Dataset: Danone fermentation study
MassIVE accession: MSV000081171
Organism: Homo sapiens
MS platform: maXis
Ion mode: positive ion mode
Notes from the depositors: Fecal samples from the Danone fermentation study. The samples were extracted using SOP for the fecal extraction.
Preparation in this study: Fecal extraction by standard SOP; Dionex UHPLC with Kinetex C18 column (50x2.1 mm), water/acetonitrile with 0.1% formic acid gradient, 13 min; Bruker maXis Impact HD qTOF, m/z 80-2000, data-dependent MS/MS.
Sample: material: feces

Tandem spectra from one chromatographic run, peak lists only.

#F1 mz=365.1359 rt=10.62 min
m/z,I(rel)
365.135,1.000
363.247,0.017
297.007,0.010
243.096,0.014
227.956,0.010
226.952,0.234
159.966,0.018
158.964,0.131
92.981,0.014
90.976,0.210

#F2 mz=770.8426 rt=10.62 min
m/z,I(rel)
733.501,0.066
634.882,0.255
567.900,0.075
566.890,0.235
498.905,0.356
430.916,0.387
362.924,0.188
226.951,1.000
158.963,0.355
90.977,0.168

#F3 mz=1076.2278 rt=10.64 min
m/z,I(rel)
1076.225,1.000
1073.739,0.111
1048.237,0.122
1047.738,0.130
906.833,0.095
770.843,0.129
498.898,0.095
430.910,0.142
362.924,0.252
226.951,0.321

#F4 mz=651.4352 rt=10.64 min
m/z,I(rel)
651.441,0.489
649.418,0.086
648.438,0.188
648.104,0.087
644.205,0.084
515.904,0.087
338.111,0.281
337.104,1.000
226.947,0.107
175.038,0.096

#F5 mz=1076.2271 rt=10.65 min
m/z,I(rel)
1076.224,1.000
1074.250,0.079
1048.222,0.109
1047.735,0.189
770.856,0.145
634.872,0.113
430.912,0.084
362.926,0.098
242.926,0.080
226.952,0.817

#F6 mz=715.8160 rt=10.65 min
m/z,I(rel)
715.819,1.000
713.988,0.131
713.493,0.129
713.448,0.169
583.879,0.163
258.163,0.169
243.943,0.157
226.953,0.463
200.122,0.109
172.981,0.109

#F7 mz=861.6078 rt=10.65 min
m/z,I(rel)
861.601,1.000
859.616,0.056
859.289,0.049
820.555,0.041
725.145,0.044
722.508,0.034
362.930,0.055
331.110,0.036
226.956,0.125
101.075,0.034

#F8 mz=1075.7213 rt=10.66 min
m/z,I(rel)
1075.730,1.000
1073.743,0.107
1048.214,0.098
771.857,0.107
634.880,0.103
430.914,0.211
362.922,0.151
227.955,0.079
226.952,0.663
158.965,0.084

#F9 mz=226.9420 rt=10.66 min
m/z,I(rel)
158.964,0.281
144.098,0.028
90.977,1.000

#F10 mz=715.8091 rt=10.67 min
m/z,I(rel)
715.816,1.000
713.987,0.190
713.701,0.153
713.477,0.193
713.361,0.168
430.916,0.159
362.925,0.212
226.950,0.271
158.965,0.355
90.977,0.203

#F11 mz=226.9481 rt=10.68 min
m/z,I(rel)
158.964,0.290
90.977,1.000

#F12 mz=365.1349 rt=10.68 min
m/z,I(rel)
365.136,1.000
363.244,0.017
251.879,0.013
243.096,0.016
228.955,0.014
227.954,0.027
226.951,0.138
184.886,0.015
158.963,0.140
90.977,0.261

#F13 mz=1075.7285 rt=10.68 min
m/z,I(rel)
1075.725,1.000
1052.736,0.058
1047.746,0.048
770.856,0.167
566.882,0.065
430.917,0.169
362.926,0.158
329.247,0.061
226.952,0.401
158.966,0.063

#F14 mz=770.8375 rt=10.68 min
m/z,I(rel)
768.034,0.051
634.874,0.114
566.887,0.186
498.906,0.199
498.863,0.066
430.909,0.225
362.925,0.200
226.952,1.000
158.964,0.212
90.976,0.074

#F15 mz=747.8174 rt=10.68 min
m/z,I(rel)
745.155,0.189
744.835,0.336
726.143,0.208
725.824,0.742
725.492,0.513
725.149,1.000
724.816,0.648
706.162,0.286
226.954,0.425
200.950,0.352

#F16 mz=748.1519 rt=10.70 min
m/z,I(rel)
744.494,0.369
726.499,0.211
726.161,0.317
725.826,0.883
725.482,0.608
725.156,0.793
724.816,1.000
709.390,0.310
706.479,0.312
226.952,0.451

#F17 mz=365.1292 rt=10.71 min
m/z,I(rel)
363.241,0.114
363.166,0.051
321.872,0.051
298.977,0.068
243.102,0.069
230.986,0.059
227.954,0.099
226.950,0.997
158.962,0.918
90.976,1.000

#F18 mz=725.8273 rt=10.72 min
m/z,I(rel)
725.831,1.000
724.177,0.031
723.509,0.046
723.166,0.053
706.823,0.050
706.488,0.123
706.150,0.101
686.440,0.120
685.433,0.253
226.951,0.032

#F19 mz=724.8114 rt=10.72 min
m/z,I(rel)
724.819,1.000
723.150,0.041
721.513,0.038
706.475,0.097
706.150,0.130
686.443,0.192
685.438,0.417
430.913,0.044
226.951,0.072
87.045,0.046

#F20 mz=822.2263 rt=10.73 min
m/z,I(rel)
822.228,1.000
820.546,0.205
820.227,0.090
803.563,0.087
786.007,0.076
725.481,0.082
362.923,0.117
276.944,0.073
226.949,0.412
158.962,0.096

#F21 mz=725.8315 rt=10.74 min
m/z,I(rel)
725.832,1.000
723.854,0.037
723.507,0.037
723.165,0.024
706.817,0.056
706.486,0.058
706.144,0.063
686.438,0.094
685.431,0.178
226.951,0.033

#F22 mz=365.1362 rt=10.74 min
m/z,I(rel)
365.136,1.000
243.098,0.012
228.001,0.013
227.951,0.015
226.949,0.204
162.995,0.011
159.965,0.029
158.962,0.201
154.004,0.009
90.976,0.149

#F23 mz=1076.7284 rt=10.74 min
m/z,I(rel)
1053.731,0.212
1053.230,0.159
770.870,0.186
702.865,0.243
566.890,0.220
430.909,0.388
362.928,0.441
336.921,0.154
226.951,1.000
158.964,0.249

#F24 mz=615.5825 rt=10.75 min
m/z,I(rel)
615.579,1.000
612.708,0.043
612.400,0.141
611.896,0.075
565.076,0.039
506.710,0.040
463.348,0.045
276.945,0.050
226.945,0.071
158.964,0.053

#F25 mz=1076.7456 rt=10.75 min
m/z,I(rel)
1076.746,1.000
1071.900,0.042
1053.740,0.044
1053.222,0.052
838.841,0.047
770.837,0.053
566.886,0.070
498.905,0.048
430.918,0.123
226.951,0.254

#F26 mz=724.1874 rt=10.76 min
m/z,I(rel)
722.504,0.115
709.479,0.190
706.498,0.143
706.154,0.226
687.443,0.207
686.446,0.486
685.435,1.000
313.201,0.122
226.949,0.365
216.921,0.143

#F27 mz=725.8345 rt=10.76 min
m/z,I(rel)
725.834,1.000
723.988,0.016
723.503,0.028
723.166,0.015
706.487,0.041
706.155,0.020
687.443,0.025
686.443,0.057
685.437,0.152
226.954,0.025

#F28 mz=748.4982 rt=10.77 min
m/z,I(rel)
748.503,0.174
726.836,0.271
726.505,0.338
726.171,0.432
725.832,1.000
725.494,0.888
725.150,0.437
724.815,0.303
430.912,0.156
226.952,0.295

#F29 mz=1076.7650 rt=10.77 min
m/z,I(rel)
1076.749,1.000
1074.280,0.053
1052.739,0.049
838.851,0.090
770.849,0.070
498.900,0.054
430.913,0.117
362.916,0.095
226.954,0.303
158.961,0.050

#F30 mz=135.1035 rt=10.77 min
m/z,I(rel)
135.104,1.000
121.087,0.134
120.083,0.069
110.060,0.036
106.061,0.062

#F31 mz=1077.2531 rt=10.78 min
m/z,I(rel)
1077.256,1.000
1075.728,0.770
1053.231,0.078
770.859,0.070
702.860,0.059
498.902,0.082
430.914,0.154
362.926,0.118
226.953,0.565
158.962,0.069

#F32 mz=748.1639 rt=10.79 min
m/z,I(rel)
745.177,0.262
744.834,0.271
744.509,0.312
726.836,0.303
726.502,0.436
726.172,1.000
725.830,0.896
725.497,0.946
725.136,0.312
724.826,0.237

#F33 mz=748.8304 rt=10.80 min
m/z,I(rel)
745.513,0.109
745.176,0.098
744.841,0.081
726.509,0.264
726.177,0.390
725.828,0.898
725.497,1.000
725.164,0.084
709.370,0.091
226.950,0.133

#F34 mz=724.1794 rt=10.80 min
m/z,I(rel)
722.516,0.099
721.489,0.151
720.945,0.094
706.455,0.117
686.444,0.354
685.435,1.000
677.441,0.114
420.880,0.155
226.945,0.165
158.964,0.151

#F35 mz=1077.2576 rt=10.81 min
m/z,I(rel)
1077.251,1.000
1075.726,0.330
1074.786,0.048
1047.213,0.036
838.832,0.038
770.852,0.064
702.859,0.039
430.909,0.103
362.926,0.116
226.949,0.228

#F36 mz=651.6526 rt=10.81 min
m/z,I(rel)
649.413,0.161
649.125,0.063
648.446,0.138
634.875,0.059
628.768,0.067
338.107,0.159
337.104,1.000
243.934,0.067
226.954,0.099
158.963,0.086

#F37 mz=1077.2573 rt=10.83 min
m/z,I(rel)
1077.250,1.000
1075.715,0.195
1075.028,0.044
770.844,0.046
430.918,0.093
362.924,0.069
336.923,0.048
294.934,0.045
226.946,0.197
158.965,0.061

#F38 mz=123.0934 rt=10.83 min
m/z,I(rel)
123.093,1.000
108.951,0.076
83.057,0.086
79.055,0.090

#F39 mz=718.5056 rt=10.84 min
m/z,I(rel)
715.803,0.280
715.482,0.419
467.816,0.415
438.286,0.304
430.916,0.315
389.255,0.304
273.179,0.253
226.952,1.000
117.092,0.367
81.031,0.325

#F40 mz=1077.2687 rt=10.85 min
m/z,I(rel)
1077.257,1.000
1075.722,0.173
1075.284,0.021
1074.790,0.033
1073.773,0.023
940.839,0.030
770.869,0.025
430.909,0.069
362.927,0.041
226.952,0.266

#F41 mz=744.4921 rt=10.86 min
m/z,I(rel)
744.498,0.733
741.990,0.096
726.842,0.106
726.499,0.151
726.167,0.435
725.832,0.911
725.501,1.000
725.152,0.169
226.956,0.206
150.128,0.220

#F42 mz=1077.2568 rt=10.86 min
m/z,I(rel)
1077.254,1.000
1075.714,0.063
1075.271,0.035
1074.770,0.048
770.852,0.054
702.873,0.038
498.901,0.037
430.913,0.048
226.952,0.173
158.963,0.045

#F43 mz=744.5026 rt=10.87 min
m/z,I(rel)
744.497,1.000
742.561,0.105
726.502,0.158
726.171,0.569
725.832,0.775
725.499,0.849
725.160,0.107
226.950,0.271
200.954,0.128
150.128,0.252

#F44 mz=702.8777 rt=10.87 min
m/z,I(rel)
699.454,0.128
698.955,0.076
566.889,0.072
498.903,0.117
430.915,0.595
362.926,0.195
294.940,0.046
226.952,1.000
162.998,0.071
158.963,0.316

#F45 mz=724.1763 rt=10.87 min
m/z,I(rel)
722.537,0.240
721.508,0.559
686.453,0.567
685.437,1.000
467.317,0.207
430.914,0.225
305.874,0.246
226.955,0.372
186.126,0.198
87.043,0.219

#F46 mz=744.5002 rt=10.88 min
m/z,I(rel)
744.499,1.000
742.847,0.071
726.502,0.204
726.168,0.418
725.836,0.688
725.501,0.787
472.904,0.081
329.192,0.049
226.951,0.172
226.922,0.052

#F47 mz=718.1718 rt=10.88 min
m/z,I(rel)
583.879,0.143
496.341,0.196
438.298,0.220
380.246,0.154
273.188,0.140
226.951,1.000
175.132,0.189
158.968,0.264
101.094,0.152
90.976,0.217

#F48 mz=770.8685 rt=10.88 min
m/z,I(rel)
768.867,0.140
744.831,0.112
744.503,0.124
634.883,0.135
566.892,0.182
498.902,0.339
430.911,0.277
362.927,0.267
226.951,1.000
158.965,0.212

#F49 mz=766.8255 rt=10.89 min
m/z,I(rel)
763.520,0.227
744.169,0.212
725.836,0.146
566.882,0.217
498.901,0.179
430.912,0.292
362.927,0.225
226.951,1.000
158.963,0.323
101.070,0.538

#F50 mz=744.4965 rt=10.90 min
m/z,I(rel)
744.498,1.000
742.849,0.057
726.841,0.062
726.506,0.116
726.173,0.418
725.834,0.515
725.498,0.588
430.909,0.078
226.950,0.165
200.960,0.078

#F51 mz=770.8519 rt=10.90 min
m/z,I(rel)
767.782,0.084
744.485,0.155
725.502,0.082
634.883,0.122
566.883,0.119
498.895,0.128
430.913,0.244
362.926,0.203
226.951,1.000
158.964,0.230

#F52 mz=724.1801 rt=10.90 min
m/z,I(rel)
722.498,0.312
721.501,0.234
690.976,0.119
686.441,0.414
685.440,1.000
438.296,0.230
337.102,0.136
313.200,0.140
226.952,0.469
90.978,0.169

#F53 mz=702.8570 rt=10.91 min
m/z,I(rel)
699.976,0.082
699.468,0.087
698.949,0.097
566.888,0.111
498.903,0.156
430.915,0.530
362.927,0.234
294.938,0.059
226.951,1.000
158.964,0.232

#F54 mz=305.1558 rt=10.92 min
m/z,I(rel)
305.157,1.000
303.136,0.021
303.042,0.025
212.240,0.037
205.138,0.029
91.052,0.068
91.002,0.039

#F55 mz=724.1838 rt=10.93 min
m/z,I(rel)
724.182,0.279
722.553,0.172
722.502,0.160
721.489,0.238
718.971,0.156
705.462,0.178
686.435,0.302
685.434,1.000
496.333,0.160
158.965,0.160

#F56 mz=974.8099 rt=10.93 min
m/z,I(rel)
838.846,0.114
770.848,0.129
702.867,0.228
566.896,0.077
498.908,0.173
430.913,0.291
363.932,0.106
362.924,0.242
226.951,1.000
158.965,0.123

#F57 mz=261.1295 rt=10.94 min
m/z,I(rel)
261.131,1.000
231.147,0.006
220.175,0.008
206.112,0.008
203.145,0.009
156.947,0.009
126.028,0.006
109.863,0.006
107.967,0.011
90.965,0.007

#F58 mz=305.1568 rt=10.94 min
m/z,I(rel)
305.157,1.000
303.226,0.020
303.139,0.073
273.979,0.025
212.236,0.036
190.017,0.016
168.029,0.015
92.055,0.036
91.051,0.015
80.047,0.027

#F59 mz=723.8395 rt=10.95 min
m/z,I(rel)
723.848,0.274
721.508,0.249
720.465,0.224
686.444,0.306
685.435,1.000
497.343,0.214
467.805,0.238
445.276,0.267
371.239,0.260
226.950,0.580

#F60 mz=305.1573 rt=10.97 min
m/z,I(rel)
305.158,1.000
303.148,0.038
296.200,0.019
266.148,0.017
243.064,0.030
213.039,0.022
212.241,0.019
190.014,0.048
91.054,0.058

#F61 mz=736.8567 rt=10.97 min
m/z,I(rel)
735.285,0.114
735.175,0.347
734.837,0.446
733.973,0.226
689.450,0.165
679.456,0.152
430.906,0.526
362.926,0.391
226.951,1.000
158.965,0.254

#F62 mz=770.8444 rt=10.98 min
m/z,I(rel)
745.177,0.107
744.834,0.117
744.499,0.127
634.883,0.141
566.884,0.093
498.902,0.246
430.913,0.183
362.926,0.272
226.951,1.000
158.964,0.210

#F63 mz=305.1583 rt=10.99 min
m/z,I(rel)
305.157,1.000
303.187,0.013
303.136,0.050
238.955,0.015
212.238,0.035
190.019,0.012
91.053,0.028
90.979,0.013

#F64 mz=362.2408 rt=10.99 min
m/z,I(rel)
362.243,1.000
360.391,0.017
332.706,0.017
320.336,0.017
227.951,0.021
226.952,0.453
159.967,0.019
158.963,0.381
95.082,0.012
90.977,0.344

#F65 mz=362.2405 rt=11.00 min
m/z,I(rel)
362.241,1.000
360.359,0.025
360.300,0.011
344.973,0.009
293.053,0.011
268.301,0.020
226.952,0.291
158.964,0.220
91.053,0.015
90.977,0.183

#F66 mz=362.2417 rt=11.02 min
m/z,I(rel)
362.242,1.000
360.359,0.030
313.740,0.017
295.121,0.015
228.945,0.024
226.951,0.343
226.872,0.017
159.971,0.029
158.964,0.322
90.976,0.257

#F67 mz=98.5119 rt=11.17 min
m/z,I(rel)
97.009,0.185
96.127,0.021
96.010,0.798
92.951,0.030
89.960,0.041
88.023,0.027
88.004,0.037
87.004,1.000
86.009,0.050
77.998,0.024

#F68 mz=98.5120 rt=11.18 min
m/z,I(rel)
97.010,0.120
96.992,0.030
96.010,0.757
90.948,0.092
88.024,0.044
88.005,0.103
87.004,1.000
86.010,0.062
80.974,0.041
77.998,0.024

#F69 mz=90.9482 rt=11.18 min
m/z,I(rel)
90.948,0.063
89.003,0.307
88.005,1.000
87.004,0.904
74.939,0.054

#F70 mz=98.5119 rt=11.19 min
m/z,I(rel)
97.010,0.294
96.009,0.723
90.948,0.110
89.964,0.037
88.956,0.057
88.005,0.036
87.086,0.094
87.004,1.000
86.001,0.036
78.001,0.068

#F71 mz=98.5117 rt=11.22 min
m/z,I(rel)
97.010,0.125
96.009,1.000
95.984,0.046
90.947,0.098
88.003,0.075
87.004,0.744
81.940,0.030
77.999,0.044
77.002,0.037

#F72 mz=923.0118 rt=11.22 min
m/z,I(rel)
923.014,1.000
790.996,0.112
789.987,0.575
677.977,0.458
565.962,0.131
453.950,0.114
321.927,0.158
247.934,0.182
245.937,0.074
229.921,0.097

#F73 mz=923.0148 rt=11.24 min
m/z,I(rel)
923.013,1.000
790.992,0.077
789.987,0.532
677.976,0.309
675.975,0.061
565.966,0.104
453.951,0.068
321.928,0.127
319.933,0.094
247.932,0.120

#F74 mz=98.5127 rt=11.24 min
m/z,I(rel)
97.011,0.054
96.010,1.000
95.982,0.029
90.947,0.061
87.004,0.792
86.005,0.045
77.997,0.075

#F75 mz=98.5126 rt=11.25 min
m/z,I(rel)
96.010,1.000
93.038,0.066
90.949,0.205
89.951,0.068
88.005,0.044
87.108,0.056
87.005,0.934
86.942,0.059
86.004,0.049
77.998,0.054

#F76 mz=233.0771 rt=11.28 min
m/z,I(rel)
233.081,1.000
227.958,0.074
218.082,0.079
211.943,0.122
210.934,0.122
209.059,0.117
205.938,0.091
191.919,0.082
188.925,0.170
168.922,0.072

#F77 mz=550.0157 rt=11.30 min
m/z,I(rel)
537.008,0.104
527.992,0.174
527.496,0.353
526.989,1.000
526.493,0.147
526.000,0.135
265.940,0.114
151.980,0.108
133.968,0.311
115.961,0.276

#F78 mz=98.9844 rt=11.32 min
m/z,I(rel)
98.984,1.000
97.112,0.027
97.010,0.127
96.010,0.450
90.953,0.072
88.005,0.095
87.083,0.038
87.004,0.994
74.953,0.048

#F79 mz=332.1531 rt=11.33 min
m/z,I(rel)
307.875,0.025
300.867,0.028
297.140,0.023
286.911,0.033
262.901,0.026
250.877,0.025
154.980,0.021
150.064,0.139
149.059,1.000
105.032,0.130

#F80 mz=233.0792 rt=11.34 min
m/z,I(rel)
233.076,1.000
211.947,0.134
211.921,0.062
210.935,0.111
208.943,0.079
193.927,0.160
191.931,0.098
188.923,0.068
151.936,0.058
105.032,0.147

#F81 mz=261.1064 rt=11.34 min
m/z,I(rel)
239.024,1.000
238.923,0.750
219.999,0.694
218.866,0.833
218.062,1.000
212.121,0.778
204.919,0.694
204.865,0.833
195.956,0.722
143.113,0.861

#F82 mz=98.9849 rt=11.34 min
m/z,I(rel)
98.984,1.000
97.010,0.114
96.009,0.350
90.947,0.089
87.004,0.368
80.962,0.034

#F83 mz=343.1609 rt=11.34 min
m/z,I(rel)
332.405,0.087
320.936,0.071
320.037,0.073
307.882,0.073
274.846,0.059
170.917,0.077
164.078,0.118
163.075,1.000
163.032,0.073
105.034,0.193

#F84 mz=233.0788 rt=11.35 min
m/z,I(rel)
233.075,1.000
228.961,0.093
211.943,0.162
208.910,0.069
197.011,0.107
193.928,0.082
188.924,0.182
186.931,0.087
170.910,0.075
105.034,0.097

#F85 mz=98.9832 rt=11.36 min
m/z,I(rel)
98.984,1.000
97.003,0.040
96.009,0.507
87.101,0.043
87.005,0.533
80.943,0.029
78.000,0.046

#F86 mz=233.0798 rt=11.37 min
m/z,I(rel)
233.076,1.000
230.905,0.064
229.910,0.073
221.952,0.058
218.067,0.060
211.938,0.131
209.946,0.084
209.068,0.151
203.127,0.078
105.032,0.106

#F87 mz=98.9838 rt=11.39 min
m/z,I(rel)
98.984,1.000
96.009,0.300
90.949,0.131
87.005,0.591
80.967,0.053

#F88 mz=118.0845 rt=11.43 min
m/z,I(rel)
118.086,1.000
115.963,0.043
110.956,0.046
107.018,0.065
103.017,0.089
75.947,0.057

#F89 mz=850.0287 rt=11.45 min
m/z,I(rel)
808.998,0.228
808.010,1.000
785.147,0.104
743.981,0.093
677.995,0.121
657.626,0.100
589.982,0.128
569.927,0.152
256.963,0.111
245.939,0.131

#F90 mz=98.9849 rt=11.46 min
m/z,I(rel)
98.984,1.000
97.006,0.082
96.011,0.322
90.948,0.138
88.004,0.052
87.005,0.630
78.000,0.075

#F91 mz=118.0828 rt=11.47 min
m/z,I(rel)
118.087,1.000
113.967,0.065
99.947,0.030
94.942,0.081
80.052,0.053
76.933,0.032

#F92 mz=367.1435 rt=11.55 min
m/z,I(rel)
365.133,1.000
349.342,0.048
346.908,0.054
334.898,0.042
324.099,0.046
317.153,0.058
235.139,0.049
231.072,0.066
207.936,0.039
157.072,0.066

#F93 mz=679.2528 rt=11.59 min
m/z,I(rel)
625.389,0.125
589.786,0.091
587.661,0.091
508.963,0.091
366.145,0.152
365.135,1.000
340.108,0.095
338.101,0.139
337.098,0.382
242.028,0.088

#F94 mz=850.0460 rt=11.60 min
m/z,I(rel)
850.041,0.216
809.009,0.105
807.998,1.000
675.973,0.118
563.981,0.095
452.948,0.103
451.948,0.116
369.795,0.087
183.065,0.074
83.020,0.084

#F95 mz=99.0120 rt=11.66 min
m/z,I(rel)
97.009,0.148
96.994,0.131
96.009,1.000
90.950,0.244
88.991,0.159
87.004,0.994
80.974,0.119
74.952,0.142

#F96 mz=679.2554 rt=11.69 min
m/z,I(rel)
582.543,0.091
572.795,0.091
567.289,0.109
495.062,0.085
459.094,0.079
456.340,0.141
366.132,0.288
365.137,1.000
338.107,0.097
337.102,0.318

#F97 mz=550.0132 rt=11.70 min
m/z,I(rel)
537.000,0.107
527.494,0.221
526.985,0.458
346.833,0.110
338.110,0.253
337.104,1.000
153.991,0.104
134.965,0.146
133.969,0.451
131.971,0.143

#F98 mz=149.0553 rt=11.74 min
m/z,I(rel)
135.105,0.730
122.024,0.286
108.982,0.112
106.038,0.191
105.034,1.000
81.045,0.152

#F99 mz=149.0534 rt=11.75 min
m/z,I(rel)
138.083,0.071
136.031,0.107
135.101,0.068
129.981,0.107
126.974,0.110
122.019,0.307
106.034,0.084
105.034,1.000

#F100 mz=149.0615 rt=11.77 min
m/z,I(rel)
149.058,1.000
134.981,0.016
110.010,0.016
106.037,0.015
105.035,0.148
99.004,0.022
97.009,0.022
